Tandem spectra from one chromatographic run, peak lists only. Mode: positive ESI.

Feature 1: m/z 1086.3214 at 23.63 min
mass/charge = 1038.070; 1036.718; 503.033; 429.982; 429.043; 355.981; 355.025; 281.009; 238.009; 237.091
RelativeIntensity = 100; 6; 6; 8; 10; 11; 17; 10; 6; 22

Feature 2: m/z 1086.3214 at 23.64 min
mass/charge = 1037.060; 503.104; 429.114; 355.041; 340.953; 281.059; 237.036
RelativeIntensity = 100; 10; 17; 25; 6; 10; 29

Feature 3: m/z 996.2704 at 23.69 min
mass/charge = 415.036; 359.028; 355.070; 341.017; 299.062; 281.051; 237.079; 223.064; 221.084; 149.045
RelativeIntensity = 6; 8; 12; 11; 8; 11; 100; 6; 8; 8

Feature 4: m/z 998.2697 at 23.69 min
mass/charge = 355.066; 341.016; 299.060; 281.052; 239.075; 238.080; 237.079; 223.065; 221.084; 149.044
RelativeIntensity = 7; 7; 6; 6; 17; 21; 100; 6; 6; 6

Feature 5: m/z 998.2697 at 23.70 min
mass/charge = 965.276; 505.150; 504.181; 429.122; 355.087; 311.091; 281.171; 239.104; 238.220; 237.083
RelativeIntensity = 15; 15; 13; 25; 20; 21; 11; 14; 30; 100

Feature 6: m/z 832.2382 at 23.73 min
mass/charge = 415.037; 359.029; 355.070; 341.017; 299.061; 281.051; 225.043; 221.084; 184.073; 149.045
RelativeIntensity = 19; 10; 81; 15; 18; 29; 10; 29; 100; 14

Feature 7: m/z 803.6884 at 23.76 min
mass/charge = 785.679; 784.751; 185.985; 185.050; 184.035
RelativeIntensity = 19; 8; 7; 22; 100

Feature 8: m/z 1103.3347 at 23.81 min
mass/charge = 311.097; 239.076; 238.080; 237.079; 223.063; 207.069; 163.060
RelativeIntensity = 5; 22; 36; 100; 7; 4; 5

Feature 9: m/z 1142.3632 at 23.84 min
mass/charge = 1126.957; 1126.228; 1085.495; 1037.224; 981.700; 824.551; 823.617; 809.823; 727.492; 586.338
RelativeIntensity = 11; 22; 19; 11; 30; 56; 100; 9; 18; 18

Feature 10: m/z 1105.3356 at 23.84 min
mass/charge = 311.097; 240.077; 239.076; 238.080; 237.079; 225.058; 224.064; 223.064; 207.069; 163.060
RelativeIntensity = 4; 13; 52; 48; 100; 4; 4; 9; 4; 5

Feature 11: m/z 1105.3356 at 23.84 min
mass/charge = 1056.282; 1055.671; 1054.443
RelativeIntensity = 100; 32; 5

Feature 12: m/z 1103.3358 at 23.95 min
mass/charge = 311.101; 239.076; 238.080; 237.079; 223.064; 163.060
RelativeIntensity = 5; 16; 34; 100; 10; 5

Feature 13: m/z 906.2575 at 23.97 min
mass/charge = 429.089; 359.029; 355.071; 341.018; 299.062; 285.010; 281.052; 225.043; 221.085; 149.045
RelativeIntensity = 34; 59; 100; 86; 35; 29; 54; 37; 73; 45

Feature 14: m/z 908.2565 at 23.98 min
mass/charge = 359.029; 357.068; 356.071; 355.070; 343.016; 341.018; 281.051; 225.043; 221.085; 149.045
RelativeIntensity = 59; 55; 46; 100; 45; 84; 63; 52; 96; 71

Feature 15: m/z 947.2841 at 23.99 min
mass/charge = 930.142; 901.169; 839.000; 637.563; 560.551; 521.519; 356.372; 340.869; 241.784; 184.073
RelativeIntensity = 60; 65; 74; 64; 58; 61; 64; 63; 64; 100

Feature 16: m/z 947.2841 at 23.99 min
mass/charge = 929.862; 928.819; 912.574; 911.635; 910.510; 887.668; 886.761; 850.875; 754.863; 734.844
RelativeIntensity = 84; 100; 52; 60; 29; 58; 37; 35; 31; 30

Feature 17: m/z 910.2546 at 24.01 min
mass/charge = 432.991; 432.010; 430.998; 430.011; 429.024; 356.989; 355.989; 355.008; 342.941; 340.960
RelativeIntensity = 38; 42; 100; 48; 40; 43; 26; 26; 20; 14

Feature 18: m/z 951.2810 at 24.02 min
mass/charge = 933.730; 900.422; 892.686; 891.577; 866.870; 821.683; 670.571; 548.402; 478.315; 433.322
RelativeIntensity = 29; 47; 40; 100; 35; 37; 32; 89; 95; 29

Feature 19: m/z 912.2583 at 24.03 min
mass/charge = 361.027; 359.062; 358.068; 357.068; 344.017; 343.016; 283.049; 223.081; 221.084; 149.045
RelativeIntensity = 54; 57; 61; 100; 59; 78; 46; 56; 67; 62

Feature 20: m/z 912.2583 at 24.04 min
mass/charge = 433.984; 432.980; 432.004; 431.010; 429.989; 429.011; 358.983; 357.998; 356.999; 342.924
RelativeIntensity = 35; 96; 88; 100; 36; 24; 34; 36; 55; 29

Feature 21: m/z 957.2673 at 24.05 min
mass/charge = 632.633; 616.640; 282.279; 265.272; 264.269; 252.268
RelativeIntensity = 6; 6; 13; 11; 100; 14

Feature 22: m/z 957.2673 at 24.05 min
mass/charge = 794.728; 633.618; 632.619; 617.646; 616.650; 615.644; 614.595; 602.625; 265.243; 264.234
RelativeIntensity = 10; 33; 87; 5; 15; 34; 100; 6; 9; 69

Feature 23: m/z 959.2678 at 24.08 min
mass/charge = 941.729; 940.681; 876.734; 874.529; 634.669; 633.721; 617.759; 616.746; 615.752; 265.280
RelativeIntensity = 48; 49; 27; 100; 79; 52; 22; 100; 68; 35

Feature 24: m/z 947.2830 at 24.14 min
mass/charge = 931.213; 928.726; 917.401; 902.973; 889.545; 814.612; 727.696; 626.384; 558.361; 546.242
RelativeIntensity = 35; 100; 33; 35; 36; 29; 33; 55; 31; 28

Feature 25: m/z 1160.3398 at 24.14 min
mass/charge = 1112.136; 1111.459; 503.007; 430.058; 429.038; 356.028; 354.999; 280.990; 236.945
RelativeIntensity = 100; 22; 4; 10; 12; 9; 12; 5; 12

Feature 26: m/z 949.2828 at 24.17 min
mass/charge = 931.649; 892.966; 888.510; 865.009; 863.831; 786.726; 748.865; 646.632; 503.327; 318.000
RelativeIntensity = 100; 24; 25; 37; 30; 24; 29; 42; 22; 28

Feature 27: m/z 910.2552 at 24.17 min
mass/charge = 361.024; 357.067; 356.070; 355.069; 343.015; 342.016; 341.017; 225.043; 221.084; 149.045
RelativeIntensity = 59; 99; 59; 61; 100; 53; 61; 51; 99; 99

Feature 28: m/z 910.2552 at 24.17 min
mass/charge = 433.031; 432.023; 431.032; 430.004; 429.031; 357.980; 357.033; 356.078; 354.959; 342.948
RelativeIntensity = 38; 45; 100; 56; 47; 17; 32; 34; 36; 30

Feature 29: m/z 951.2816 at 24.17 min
mass/charge = 932.911; 914.619; 892.632; 891.718; 857.580; 837.700; 767.475; 634.862; 546.243; 506.502
RelativeIntensity = 93; 60; 75; 73; 100; 74; 77; 64; 85; 59

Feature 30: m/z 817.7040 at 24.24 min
mass/charge = 799.621; 186.032; 185.002; 184.012
RelativeIntensity = 31; 9; 29; 100

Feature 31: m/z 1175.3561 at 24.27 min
mass/charge = 239.076; 238.079; 237.079; 223.063
RelativeIntensity = 12; 18; 100; 8

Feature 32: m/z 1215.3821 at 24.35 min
mass/charge = 1197.790; 1179.562; 1178.858; 1169.035; 1165.938; 1164.726; 1155.608; 1043.056; 896.084; 795.905
RelativeIntensity = 28; 19; 42; 17; 31; 43; 29; 24; 37; 100

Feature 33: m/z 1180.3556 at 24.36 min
mass/charge = 1131.000
RelativeIntensity = 100

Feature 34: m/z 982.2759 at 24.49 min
mass/charge = 359.029; 355.070; 342.018; 341.018; 299.062; 282.052; 281.051; 225.043; 221.084; 149.045
RelativeIntensity = 55; 72; 34; 80; 66; 33; 100; 62; 98; 85

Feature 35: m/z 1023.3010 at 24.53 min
mass/charge = 1005.894; 1005.004; 962.931; 961.527; 953.050; 887.514; 853.293; 795.576; 462.238; 355.000
RelativeIntensity = 100; 9; 55; 65; 60; 52; 53; 24; 56; 37

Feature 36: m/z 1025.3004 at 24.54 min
mass/charge = 1007.949; 1007.302; 968.132; 909.597; 717.760; 715.342; 681.668; 465.265; 429.122
RelativeIntensity = 39; 52; 9; 34; 32; 100; 77; 20; 49

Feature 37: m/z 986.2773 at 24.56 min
mass/charge = 507.002; 505.979; 504.990; 432.967; 431.986; 430.991; 356.975; 282.975; 281.961; 280.944
RelativeIntensity = 80; 53; 62; 70; 79; 100; 61; 99; 49; 48

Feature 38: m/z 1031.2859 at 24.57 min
mass/charge = 1013.784; 1013.126; 1000.726; 988.900; 985.653; 972.783; 970.554; 968.622; 954.681; 797.647
RelativeIntensity = 100; 89; 28; 31; 27; 27; 40; 40; 40; 38

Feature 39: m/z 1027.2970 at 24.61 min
mass/charge = 1008.976; 997.692; 978.501; 977.895; 967.729; 893.687; 887.616; 855.853; 852.871; 238.053
RelativeIntensity = 96; 40; 50; 100; 60; 45; 49; 28; 27; 27

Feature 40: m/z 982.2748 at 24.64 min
mass/charge = 505.122; 504.088; 503.141; 431.117; 430.101; 428.991; 355.012; 340.941; 281.953; 280.981
RelativeIntensity = 74; 46; 67; 87; 64; 100; 47; 43; 31; 87

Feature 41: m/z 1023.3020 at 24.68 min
mass/charge = 994.882; 963.914; 961.952; 938.583; 936.026; 909.779; 907.881; 853.218; 561.389; 531.525
RelativeIntensity = 75; 100; 31; 37; 28; 52; 29; 44; 68; 34

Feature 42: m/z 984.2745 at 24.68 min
mass/charge = 506.065; 504.980; 431.945; 431.022; 430.053; 429.087; 357.052; 342.911; 283.011; 281.054
RelativeIntensity = 53; 81; 63; 100; 67; 47; 59; 47; 76; 77

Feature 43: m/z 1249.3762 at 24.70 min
mass/charge = 239.076; 238.080; 237.079; 223.064; 207.069
RelativeIntensity = 10; 18; 100; 10; 4

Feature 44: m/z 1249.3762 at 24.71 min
mass/charge = 311.098; 238.080; 237.079; 225.042; 223.064; 207.069
RelativeIntensity = 5; 22; 100; 4; 10; 7

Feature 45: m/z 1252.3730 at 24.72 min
mass/charge = 311.098; 240.077; 239.076; 238.080; 237.079; 223.064; 207.069
RelativeIntensity = 4; 4; 29; 33; 100; 10; 6

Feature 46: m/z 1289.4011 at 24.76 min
mass/charge = 1271.645; 1237.993; 1229.832; 1229.116; 1204.668; 1170.840; 1157.958; 954.560; 835.734; 819.524
RelativeIntensity = 82; 56; 67; 98; 68; 58; 100; 48; 48; 55

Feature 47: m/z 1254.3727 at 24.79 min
mass/charge = 1205.148; 1203.883
RelativeIntensity = 100; 4

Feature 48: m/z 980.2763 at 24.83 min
mass/charge = 415.036; 359.029; 355.070; 341.018; 299.061; 285.010; 281.051; 225.043; 221.084; 149.045
RelativeIntensity = 47; 65; 88; 98; 62; 30; 100; 47; 86; 75

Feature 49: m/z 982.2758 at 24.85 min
mass/charge = 415.035; 359.030; 355.071; 342.017; 341.017; 299.061; 281.051; 225.043; 221.084; 149.045
RelativeIntensity = 36; 49; 69; 44; 79; 46; 100; 61; 92; 81

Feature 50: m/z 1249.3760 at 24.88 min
mass/charge = 1055.861; 929.053; 842.105; 758.394; 734.563; 537.800; 238.081; 237.079; 191.047; 156.047
RelativeIntensity = 8; 7; 6; 8; 6; 6; 18; 100; 6; 6

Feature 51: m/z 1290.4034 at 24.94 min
mass/charge = 1274.313; 1273.572; 1231.880; 1230.734; 1160.980; 1118.991; 1106.165; 867.752; 840.921; 609.493
RelativeIntensity = 100; 57; 59; 72; 46; 42; 47; 50; 59; 47

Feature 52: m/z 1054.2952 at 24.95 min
mass/charge = 359.028; 356.070; 355.070; 341.017; 299.061; 285.010; 281.051; 225.043; 221.084; 149.045
RelativeIntensity = 43; 53; 97; 66; 62; 38; 97; 62; 100; 79

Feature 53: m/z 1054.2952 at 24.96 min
mass/charge = 415.037; 359.029; 355.070; 341.018; 299.062; 285.010; 281.051; 225.043; 221.084; 149.045
RelativeIntensity = 35; 46; 100; 68; 60; 36; 91; 49; 89; 63

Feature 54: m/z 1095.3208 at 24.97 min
mass/charge = 1079.291; 1077.983; 1038.017; 1035.926; 1007.852; 951.578; 789.656; 783.702; 752.522; 598.446
RelativeIntensity = 57; 100; 27; 74; 28; 34; 31; 52; 28; 27

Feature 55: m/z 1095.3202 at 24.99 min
mass/charge = 1077.537; 1076.785; 1032.938; 1009.627; 813.639; 793.230; 786.575; 697.747; 569.534; 427.432
RelativeIntensity = 91; 100; 78; 39; 60; 56; 61; 72; 54; 74

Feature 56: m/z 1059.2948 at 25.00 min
mass/charge = 357.068; 356.070; 355.070; 299.062; 283.049; 282.052; 281.052; 225.043; 221.084; 149.045
RelativeIntensity = 66; 53; 47; 44; 52; 45; 56; 46; 100; 89

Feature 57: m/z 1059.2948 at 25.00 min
mass/charge = 506.033; 505.032; 432.009; 431.011; 357.976; 356.977; 355.982; 354.984; 282.961; 280.957
RelativeIntensity = 36; 38; 38; 47; 59; 100; 61; 75; 44; 43

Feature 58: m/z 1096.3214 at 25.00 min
mass/charge = 1080.064; 1076.566; 1066.275; 1039.228; 1025.037; 1016.879; 915.712; 897.850; 824.735; 823.856
RelativeIntensity = 25; 100; 27; 28; 33; 70; 49; 25; 26; 41

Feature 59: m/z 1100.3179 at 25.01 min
mass/charge = 1081.775; 1051.223; 1040.571; 1021.887; 940.217; 897.652; 854.791; 780.552; 748.780; 507.048
RelativeIntensity = 77; 63; 47; 41; 54; 45; 94; 56; 100; 97

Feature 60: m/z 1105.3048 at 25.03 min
mass/charge = 1087.858; 1086.778; 1076.748; 1075.826; 1074.963; 1061.591; 1046.630; 969.054; 761.576; 760.556
RelativeIntensity = 96; 72; 55; 78; 100; 60; 49; 75; 85; 76

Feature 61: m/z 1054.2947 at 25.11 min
mass/charge = 359.027; 356.069; 355.069; 341.017; 299.062; 285.009; 281.051; 225.043; 221.084; 149.045
RelativeIntensity = 49; 48; 100; 69; 60; 50; 87; 44; 93; 72

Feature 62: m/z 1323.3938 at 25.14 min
mass/charge = 1243.220; 1153.208; 281.050; 238.081; 237.079; 223.063; 207.067
RelativeIntensity = 4; 4; 5; 19; 100; 11; 5

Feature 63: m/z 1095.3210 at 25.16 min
mass/charge = 1078.728; 1077.831; 1075.672; 1038.744; 1036.817; 1035.981; 1000.231; 993.813; 716.570; 363.387
RelativeIntensity = 100; 79; 69; 34; 44; 63; 41; 27; 55; 25

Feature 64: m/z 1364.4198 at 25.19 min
mass/charge = 1347.063; 1316.068; 1303.223; 1301.884; 1250.732; 1208.316; 1070.947; 913.479; 823.867; 535.256
RelativeIntensity = 100; 54; 51; 50; 36; 40; 35; 45; 32; 34

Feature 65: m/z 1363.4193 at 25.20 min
mass/charge = 1345.728; 1345.088; 1328.914; 1326.953; 1302.908; 1082.638; 1041.905; 968.222; 831.443; 548.461
RelativeIntensity = 35; 100; 21; 43; 30; 17; 28; 15; 16; 24

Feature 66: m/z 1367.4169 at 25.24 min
mass/charge = 1350.225; 1348.829; 1332.217; 1331.204; 1310.019; 1308.123; 1307.157; 1283.028; 1039.057; 860.812
RelativeIntensity = 100; 65; 90; 62; 71; 59; 69; 82; 59; 59

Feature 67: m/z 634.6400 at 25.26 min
mass/charge = 634.643; 616.634; 284.285; 283.282; 282.279; 266.275; 265.272; 264.269; 253.272; 252.269
RelativeIntensity = 5; 8; 9; 23; 17; 31; 100; 74; 12; 9

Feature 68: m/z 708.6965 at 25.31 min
mass/charge = 691.497; 690.371; 673.381; 662.016; 655.593; 650.517; 632.526; 437.286; 411.469; 409.459
RelativeIntensity = 65; 77; 28; 17; 9; 100; 66; 9; 26; 23

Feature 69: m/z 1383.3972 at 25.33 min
mass/charge = 1132.340; 870.332; 806.252; 452.221; 279.922; 238.079; 237.079; 223.065; 163.920; 157.051
RelativeIntensity = 7; 7; 7; 6; 7; 17; 100; 12; 6; 6

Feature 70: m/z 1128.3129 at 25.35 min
mass/charge = 359.029; 356.070; 355.070; 341.018; 299.062; 285.010; 281.051; 225.043; 221.084; 149.045
RelativeIntensity = 57; 39; 89; 83; 59; 44; 89; 70; 100; 80

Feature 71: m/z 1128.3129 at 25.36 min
mass/charge = 415.036; 359.028; 355.069; 341.017; 299.061; 285.010; 281.051; 225.043; 221.084; 149.045
RelativeIntensity = 32; 52; 80; 80; 48; 41; 93; 56; 100; 65

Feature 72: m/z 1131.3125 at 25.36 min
mass/charge = 359.029; 356.070; 355.070; 342.018; 341.017; 299.061; 281.051; 225.043; 221.084; 149.045
RelativeIntensity = 45; 49; 73; 46; 62; 58; 80; 75; 100; 86

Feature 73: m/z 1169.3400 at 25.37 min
mass/charge = 1151.743; 1133.841; 1129.671; 1121.362; 1065.912; 1039.043; 1028.556; 957.993; 771.522; 432.292
RelativeIntensity = 100; 62; 84; 29; 38; 85; 97; 42; 29; 69

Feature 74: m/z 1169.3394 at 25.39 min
mass/charge = 1151.713; 1150.650; 1135.107; 1125.858; 1109.168; 1095.039; 1087.741; 902.712; 865.910; 834.848
RelativeIntensity = 68; 55; 74; 56; 29; 46; 100; 43; 92; 74

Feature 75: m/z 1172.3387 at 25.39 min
mass/charge = 1149.158; 1138.842; 1129.617; 1114.948; 1098.139; 1084.107; 824.942; 806.940; 778.677; 773.477
RelativeIntensity = 29; 27; 26; 47; 32; 53; 32; 68; 28; 100

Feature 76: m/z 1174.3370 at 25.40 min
mass/charge = 1155.970; 1138.536; 1083.574; 1003.015; 998.018; 910.986; 903.354; 697.594
RelativeIntensity = 27; 22; 45; 31; 15; 58; 24; 100

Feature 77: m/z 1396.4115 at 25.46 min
mass/charge = 1347.126; 1346.099; 1125.165
RelativeIntensity = 100; 16; 11

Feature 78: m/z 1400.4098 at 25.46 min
mass/charge = 1351.239; 1350.349; 1129.127; 1128.361
RelativeIntensity = 100; 23; 5; 4

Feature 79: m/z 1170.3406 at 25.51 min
mass/charge = 1153.592; 1152.715; 1127.878; 1107.678; 1021.871; 849.716; 823.305; 799.283; 649.249; 599.834
RelativeIntensity = 31; 17; 35; 46; 20; 25; 44; 100; 13; 11

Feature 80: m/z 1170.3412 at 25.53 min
mass/charge = 1152.666; 1151.774; 1149.786; 1139.561; 1124.064; 1110.064; 924.057; 825.568; 618.344; 368.398
RelativeIntensity = 61; 100; 30; 31; 38; 71; 31; 25; 31; 26

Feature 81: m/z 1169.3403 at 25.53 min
mass/charge = 1151.933; 1151.221; 1134.653; 1132.889; 1131.808; 1109.740; 1108.961; 1058.882; 993.928; 745.649
RelativeIntensity = 62; 100; 31; 28; 29; 35; 50; 52; 52; 38

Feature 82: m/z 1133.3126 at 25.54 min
mass/charge = 357.067; 356.070; 355.070; 343.015; 299.062; 282.052; 281.051; 225.043; 221.084; 149.045
RelativeIntensity = 67; 50; 49; 74; 45; 47; 67; 72; 100; 100

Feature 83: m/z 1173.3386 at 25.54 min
mass/charge = 1155.956; 1150.862; 1129.958; 1113.847; 1072.009; 1025.282; 951.965; 940.689; 698.284; 648.505
RelativeIntensity = 36; 35; 100; 40; 45; 33; 39; 34; 35; 40

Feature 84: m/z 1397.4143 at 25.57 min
mass/charge = 1097.083; 891.030; 651.624; 311.100; 282.054; 239.077; 238.080; 237.079; 223.063; 207.069
RelativeIntensity = 6; 5; 6; 6; 6; 11; 15; 100; 9; 5

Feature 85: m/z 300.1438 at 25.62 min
mass/charge = 283.110; 282.130; 265.148; 244.202; 240.065; 235.887; 228.021; 206.095; 165.195; 113.972
RelativeIntensity = 49; 100; 37; 8; 17; 8; 15; 10; 10; 22

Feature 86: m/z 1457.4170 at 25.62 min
mass/charge = 1188.060; 1021.726; 643.910; 239.075; 238.080; 237.080; 225.046; 223.064; 207.069; 163.060
RelativeIntensity = 6; 6; 6; 7; 11; 100; 7; 10; 6; 7

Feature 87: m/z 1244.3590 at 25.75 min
mass/charge = 1225.765; 1208.494; 1206.938; 1197.194; 1195.483; 1186.008; 1111.887; 972.458; 967.787
RelativeIntensity = 78; 22; 39; 48; 23; 100; 62; 11; 51

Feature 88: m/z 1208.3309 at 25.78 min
mass/charge = 506.065; 504.997; 432.165; 431.037; 430.074; 429.073; 357.028; 356.109; 342.944; 282.977
RelativeIntensity = 35; 42; 55; 100; 51; 34; 57; 48; 40; 40

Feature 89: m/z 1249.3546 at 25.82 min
mass/charge = 1230.944; 1222.123; 1219.577; 1206.871; 1189.725; 1137.942; 1123.193; 1032.957; 589.257; 359.242
RelativeIntensity = 100; 67; 48; 75; 46; 52; 46; 63; 45; 55

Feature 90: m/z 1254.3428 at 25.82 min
mass/charge = 1237.847; 1237.059; 1225.044; 1210.022; 1208.747; 1207.836; 1206.778; 1194.952; 1144.955; 959.949
RelativeIntensity = 28; 100; 22; 14; 35; 15; 15; 56; 16; 21

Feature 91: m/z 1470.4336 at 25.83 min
mass/charge = 1421.366; 1420.457; 1199.249; 1152.076; 1125.271; 828.932
RelativeIntensity = 100; 28; 11; 5; 9; 5

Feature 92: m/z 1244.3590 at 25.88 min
mass/charge = 1227.700; 1226.963; 1207.955; 1187.056; 1186.093; 1111.965; 997.484; 990.898; 897.787; 798.391
RelativeIntensity = 8; 100; 47; 6; 5; 5; 6; 13; 10; 7

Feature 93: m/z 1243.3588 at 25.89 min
mass/charge = 1237.398; 1225.805; 1224.811; 1207.421; 1186.177; 1183.053; 1111.748; 1110.825; 1043.612; 840.863
RelativeIntensity = 16; 100; 65; 14; 8; 16; 8; 11; 7; 9

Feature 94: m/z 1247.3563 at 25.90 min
mass/charge = 1228.947; 1212.849; 1211.114; 1209.866; 1208.676; 1189.908; 1073.506; 949.413; 912.806; 617.251
RelativeIntensity = 100; 56; 95; 71; 94; 67; 59; 60; 85; 82

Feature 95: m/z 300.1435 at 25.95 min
mass/charge = 283.098; 282.160; 245.102; 240.983; 240.023; 226.071; 221.976; 219.130; 167.993; 114.006
RelativeIntensity = 100; 51; 20; 47; 28; 40; 13; 18; 9; 9

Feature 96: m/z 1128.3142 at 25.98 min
mass/charge = 359.030; 356.069; 355.069; 341.018; 299.062; 285.010; 281.051; 225.043; 221.084; 149.045
RelativeIntensity = 50; 36; 80; 65; 55; 48; 83; 62; 100; 76

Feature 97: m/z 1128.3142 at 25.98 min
mass/charge = 1111.899; 1110.884; 504.189; 503.144; 430.152; 429.056; 356.053; 355.067; 341.042; 281.050
RelativeIntensity = 36; 53; 30; 27; 58; 92; 35; 100; 43; 32

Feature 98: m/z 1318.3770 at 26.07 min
mass/charge = 1302.778; 1301.196; 1270.039; 1259.027; 1242.272
RelativeIntensity = 11; 74; 100; 28; 50

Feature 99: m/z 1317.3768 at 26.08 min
mass/charge = 1298.878; 1258.179; 1256.909; 1239.029; 1230.000; 1226.697; 1202.723; 1145.720; 1047.826; 579.298
RelativeIntensity = 100; 52; 23; 12; 31; 24; 12; 25; 12; 16

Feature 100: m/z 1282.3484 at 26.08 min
mass/charge = 931.106; 651.680; 357.076; 283.045; 281.051; 225.044; 222.087; 221.084; 214.959; 149.044
RelativeIntensity = 53; 47; 52; 49; 85; 55; 48; 100; 48; 54

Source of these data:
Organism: Homo sapiens
Mass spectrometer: LTQ Velos ETD
Method: LC-MS/MS lipidomics positive mode
Clinical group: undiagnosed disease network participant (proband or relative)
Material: blood plasma
Study: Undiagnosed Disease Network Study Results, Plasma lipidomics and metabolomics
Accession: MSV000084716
